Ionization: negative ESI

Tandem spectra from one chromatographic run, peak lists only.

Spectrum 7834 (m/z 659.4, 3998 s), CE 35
599.3[999] | 600.3[316]

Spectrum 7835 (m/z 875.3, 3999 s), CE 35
668.1[128] | 710.1[193] |
727.8[999] | 828.1[114] |
828.7[758]

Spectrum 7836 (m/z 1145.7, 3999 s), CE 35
1008.3[126] | 1030.8[121] |
1041.3[814] | 1075.5[156] |
1081.3[536] | 1097.5[305] |
1098.7[999] | 1099.6[175] |
1122.5[140] | 1125.4[149]

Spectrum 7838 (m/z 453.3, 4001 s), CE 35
407.2[999] | 408.2[145] |
434.9[71]

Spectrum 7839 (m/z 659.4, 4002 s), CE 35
599.3[999] | 600.3[334] |
613.2[41]

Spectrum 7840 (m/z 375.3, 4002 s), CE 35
306.9[72] | 308.0[43] |
329.0[183] | 330.1[358] |
330.8[999] | 331.7[175] |
332.9[47] | 356.1[115] |
357.0[49] | 374.9[112]

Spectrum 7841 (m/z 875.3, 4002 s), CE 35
668.1[88] | 710.0[215] |
727.8[999] | 828.7[780]

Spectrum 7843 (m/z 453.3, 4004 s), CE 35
407.2[999] | 408.2[160] |
434.9[60]

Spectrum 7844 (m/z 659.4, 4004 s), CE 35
599.3[999] | 600.3[327]

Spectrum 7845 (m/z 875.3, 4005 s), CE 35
625.8[48] | 668.1[106] |
710.0[238] | 727.3[126] |
727.9[999] | 828.7[892]

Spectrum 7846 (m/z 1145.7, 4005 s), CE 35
1008.4[155] | 1040.7[521] |
1041.3[999] | 1076.5[266] |
1081.1[195] | 1097.0[227] |
1097.8[351] | 1098.7[292] |
1099.4[561] | 1126.7[171]

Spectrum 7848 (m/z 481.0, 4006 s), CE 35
168.8[451] | 218.9[212] |
231.2[46] | 280.9[999] |
282.0[140] | 331.0[714] |
411.8[45] | 433.2[54] |
435.1[136] | 481.0[613]

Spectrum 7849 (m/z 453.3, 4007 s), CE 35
407.2[999] | 408.2[157] |
434.9[76]

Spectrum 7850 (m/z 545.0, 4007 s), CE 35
476.2[159] | 481.0[999]

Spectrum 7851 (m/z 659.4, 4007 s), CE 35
544.8[50] | 599.3[999] |
600.3[364]

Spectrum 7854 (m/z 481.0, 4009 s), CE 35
169.0[300] | 219.0[182] |
281.0[999] | 282.2[113] |
331.0[534] | 435.2[109] |
480.9[486]

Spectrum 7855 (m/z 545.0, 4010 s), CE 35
476.1[320] | 477.1[78] |
480.8[999]

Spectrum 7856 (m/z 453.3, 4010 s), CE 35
407.2[999] | 408.2[153] |
434.9[61]

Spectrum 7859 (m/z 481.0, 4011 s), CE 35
169.0[280] | 219.0[233] |
231.1[42] | 279.3[47] |
280.9[999] | 282.1[172] |
330.9[554] | 435.3[92] |
481.0[467]

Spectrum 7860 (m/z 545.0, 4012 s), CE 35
476.2[548] | 477.2[145] |
480.9[999]

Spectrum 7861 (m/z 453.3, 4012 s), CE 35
407.2[999] | 408.2[137] |
434.9[66]

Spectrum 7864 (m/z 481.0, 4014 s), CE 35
169.0[386] | 219.0[282] |
279.3[111] | 280.5[443] |
281.1[999] | 282.2[349] |
330.9[594] | 435.3[155] |
463.2[75] | 481.0[613]

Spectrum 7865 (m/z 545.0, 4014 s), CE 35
476.1[920] | 477.1[238] |
480.9[999]

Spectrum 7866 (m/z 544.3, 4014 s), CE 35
476.1[999] | 477.2[210] |
480.8[797]

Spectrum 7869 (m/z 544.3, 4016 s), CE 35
476.1[999] | 477.2[232] |
480.8[614]

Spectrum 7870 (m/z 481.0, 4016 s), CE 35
168.9[266] | 219.0[294] |
279.2[69] | 280.3[496] |
281.0[999] | 282.1[260] |
330.9[556] | 435.3[164] |
463.1[106] | 480.9[487]

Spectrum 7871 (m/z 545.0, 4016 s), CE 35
476.1[999] | 477.1[239] |
480.8[683]

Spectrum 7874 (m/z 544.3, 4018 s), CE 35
476.2[999] | 477.2[228] |
480.9[467]

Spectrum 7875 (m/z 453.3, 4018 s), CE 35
407.2[999] | 408.2[163] |
434.9[61]

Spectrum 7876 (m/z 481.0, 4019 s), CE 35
169.0[397] | 219.1[275] |
280.5[511] | 281.1[999] |
282.2[428] | 331.0[588] |
412.5[115] | 433.1[140] |
435.3[253] | 481.0[391]
